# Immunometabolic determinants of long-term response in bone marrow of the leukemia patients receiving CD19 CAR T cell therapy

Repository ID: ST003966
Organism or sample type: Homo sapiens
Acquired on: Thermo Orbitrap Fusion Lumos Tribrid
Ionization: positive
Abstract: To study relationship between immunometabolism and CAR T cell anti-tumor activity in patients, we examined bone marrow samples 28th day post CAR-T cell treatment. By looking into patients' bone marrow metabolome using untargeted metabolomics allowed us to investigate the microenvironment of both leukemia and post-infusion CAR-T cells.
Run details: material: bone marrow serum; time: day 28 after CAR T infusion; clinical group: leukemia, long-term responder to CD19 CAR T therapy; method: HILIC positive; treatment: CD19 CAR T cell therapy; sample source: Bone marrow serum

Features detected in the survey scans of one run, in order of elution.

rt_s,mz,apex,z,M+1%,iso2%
695,319.284,2.0e5,-,-,-
696,239.149,8.7e5,-,-,-
697,269.210,1.7e5,-,-,-
697,125.107,8.4e5,-,-,-
697,247.008,1.5e5,-,-,-
698,80.131,7.0e5,-,-,-
698,139.988,4.0e5,-,-,-
698,223.118,3.6e5,-,-,-
698,118.086,3.5e5,-,-,-
698,283.225,2.3e5,-,-,-
698,257.163,1.9e5,-,-,-
698,74.060,3.4e5,-,-,-
700,168.123,2.5e5,-,-,-
700,291.253,6.1e5,-,-,-
700,308.280,4.9e5,-,-,-
700,335.279,3.0e5,-,-,-
700,371.316,2.8e5,1,25,-
700,391.285,2.3e5,-,-,-
700,261.243,1.6e5,-,-,-
701,126.136,1.1e6,-,-,-
701,124.087,3.1e5,-,-,-
701,284.171,2.6e5,-,-,-
701,336.311,1.8e5,1,27,-
702,87.044,2.0e5,-,-,-
702,149.060,1.9e5,-,-,-
703,274.274,2.3e5,-,-,-
703,227.201,1.6e5,-,-,-
705,151.097,1.5e6,-,-,-
705,74.096,6.8e5,-,-,-
705,240.144,3.0e5,-,-,-
705,83.060,5.0e5,-,-,-
706,104.992,6.9e5,-,-,-
706,80.131,6.8e5,-,-,-
707,74.096,6.6e5,-,-,-
708,80.131,7.2e5,-,-,-
715,279.093,3.8e5,-,-,-
718,74.096,6.9e5,-,-,-
721,83.060,5.2e5,-,-,-
726,663.453,7.4e5,1,46,12
726,118.086,3.8e5,-,-,-
